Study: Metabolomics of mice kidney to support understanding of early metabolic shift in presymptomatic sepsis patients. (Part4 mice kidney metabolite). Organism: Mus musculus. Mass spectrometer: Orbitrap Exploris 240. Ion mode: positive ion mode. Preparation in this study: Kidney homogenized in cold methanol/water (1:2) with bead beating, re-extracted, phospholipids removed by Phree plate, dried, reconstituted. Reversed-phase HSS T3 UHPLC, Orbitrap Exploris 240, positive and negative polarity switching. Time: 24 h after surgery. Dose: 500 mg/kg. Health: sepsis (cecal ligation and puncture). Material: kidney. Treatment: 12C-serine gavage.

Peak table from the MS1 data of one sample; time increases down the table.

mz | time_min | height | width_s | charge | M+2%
430.278 | 5.52 | 3.1e5 | 4 | - | -
474.257 | 5.52 | 2.9e5 | 3 | 2 | -
531.279 | 5.52 | 2.6e5 | 4 | - | -
276.155 | 5.53 | 1.7e6 | 3 | - | -
187.108 | 5.53 | 7.8e5 | 3 | - | -
298.137 | 5.53 | 7.6e5 | 3 | - | -
502.263 | 5.53 | 2.9e5 | 3 | - | -
357.213 | 5.53 | 2.4e5 | 4 | - | -
521.252 | 5.54 | 1.5e6 | 3 | 2 | -
399.709 | 5.54 | 5.3e5 | 2 | - | -
545.286 | 5.54 | 3.7e5 | 3 | - | -
719.422 | 5.54 | 3.1e5 | 3 | - | -
317.113 | 5.54 | 2.8e5 | 3 | - | -
385.209 | 5.54 | 2.7e5 | 3 | - | -
689.346 | 5.54 | 2.4e5 | 3 | - | -
390.189 | 5.54 | 2.4e5 | 3 | - | -
251.106 | 5.55 | 1.6e6 | 3 | - | -
171.113 | 5.55 | 1.2e6 | 3 | - | -
307.709 | 5.55 | 1.1e6 | 3 | 2 | -
334.186 | 5.55 | 8.6e5 | 3 | - | -
474.304 | 5.55 | 7.5e5 | 3 | 1 | -
386.203 | 5.55 | 5.7e5 | 3 | - | -
134.081 | 5.55 | 5.3e5 | 3 | - | -
509.315 | 5.55 | 5.2e5 | 3 | - | -
389.253 | 5.55 | 4.4e5 | 2 | - | -
551.258 | 5.55 | 2.9e5 | 3 | - | -
403.230 | 5.55 | 2.8e5 | 3 | - | -
393.135 | 5.55 | 2.6e5 | 3 | - | -
131.049 | 5.57 | 1.9e6 | 3 | 1 | -
331.234 | 5.57 | 1.6e6 | 3 | - | -
317.182 | 5.57 | 9.2e5 | 3 | - | -
421.256 | 5.57 | 6.3e5 | 3 | 1 | -
331.198 | 5.57 | 5.6e5 | 3 | - | -
534.192 | 5.57 | 4.7e5 | 3 | - | -
558.214 | 5.57 | 4.4e5 | 3 | - | -
487.257 | 5.57 | 4.1e5 | 4 | 2 | -
157.097 | 5.57 | 3.6e5 | 3 | - | -
389.238 | 5.57 | 3.3e5 | 3 | - | -
393.169 | 5.57 | 2.9e5 | 3 | - | -
339.164 | 5.57 | 2.7e5 | 3 | - | -
167.083 | 5.57 | 2.5e5 | 3 | - | -
550.164 | 5.58 | 1.7e6 | 3 | 1 | -
347.193 | 5.58 | 1.3e6 | 3 | 1 | -
266.011 | 5.58 | 1.2e6 | 4 | 1 | 13
385.085 | 5.58 | 1.1e6 | 3 | 1 | 17
434.240 | 5.58 | 1.0e6 | 3 | 1 | -
246.145 | 5.58 | 9.8e5 | 4 | 1 | -
103.054 | 5.58 | 8.4e5 | 3 | - | -
349.154 | 5.58 | 6.5e5 | 3 | - | -
572.145 | 5.58 | 6.4e5 | 3 | - | -
369.175 | 5.58 | 5.8e5 | 3 | - | -
331.165 | 5.58 | 5.2e5 | 3 | - | -
791.145 | 5.58 | 4.7e5 | 3 | - | -
714.235 | 5.58 | 4.7e5 | 3 | - | -
375.225 | 5.58 | 4.4e5 | 3 | - | -
107.049 | 5.58 | 3.7e5 | 3 | - | -
549.155 | 5.58 | 3.4e5 | 3 | - | -
354.214 | 5.58 | 3.3e5 | 3 | - | -
268.127 | 5.58 | 3.1e5 | 5 | - | -
604.331 | 5.58 | 2.8e5 | 3 | - | -
247.111 | 5.59 | 1.3e6 | 12 | 1 | 12
271.109 | 5.59 | 1.1e6 | 3 | - | -
150.058 | 5.59 | 8.5e5 | 3 | - | -
418.753 | 5.59 | 8.3e5 | 3 | 2 | -
361.209 | 5.59 | 4.5e5 | 3 | - | -
437.215 | 5.59 | 4.2e5 | 3 | 2 | -
306.148 | 5.59 | 4.1e5 | 3 | - | -
72.081 | 5.59 | 3.0e5 | 4 | - | -
502.324 | 5.59 | 2.7e5 | 3 | - | -
185.128 | 5.59 | 2.7e5 | 8 | - | -
304.187 | 5.59 | 2.6e5 | 3 | - | -
584.289 | 5.59 | 2.5e5 | 3 | - | -
436.230 | 5.59 | 2.4e5 | 3 | - | -
555.307 | 5.60 | 1.2e6 | 3 | 2 | -
410.192 | 5.60 | 3.9e5 | 3 | - | -
384.772 | 5.60 | 3.7e5 | 3 | - | -
361.245 | 5.60 | 3.5e5 | 3 | - | -
393.250 | 5.60 | 2.8e5 | 3 | - | -
483.247 | 5.60 | 2.6e5 | 3 | - | -
542.330 | 5.61 | 1.6e6 | 3 | - | -
643.391 | 5.61 | 1.3e6 | 3 | 2 | -
608.320 | 5.61 | 7.4e5 | 3 | 2 | -
417.246 | 5.61 | 7.4e5 | 3 | - | -
429.265 | 5.61 | 4.8e5 | 3 | 3 | -
310.174 | 5.61 | 4.8e5 | 3 | - | -
322.681 | 5.61 | 4.2e5 | 3 | - | -
300.217 | 5.61 | 4.1e5 | 3 | - | -
292.133 | 5.61 | 2.7e5 | 2 | - | -
473.309 | 5.61 | 2.6e5 | 5 | - | -
282.143 | 5.62 | 8.7e5 | 3 | 1 | -
232.154 | 5.62 | 6.1e5 | 3 | - | -
242.150 | 5.62 | 5.8e5 | 3 | - | -
213.160 | 5.62 | 4.5e5 | 3 | - | -
416.263 | 5.62 | 4.3e5 | 3 | - | -
345.225 | 5.62 | 3.7e5 | 3 | - | -
451.266 | 5.62 | 3.2e5 | 3 | - | -
421.764 | 5.62 | 3.1e5 | 3 | - | -
434.225 | 5.62 | 3.1e5 | 3 | - | -
456.207 | 5.62 | 2.7e5 | 3 | - | -
423.235 | 5.62 | 2.7e5 | 2 | - | -
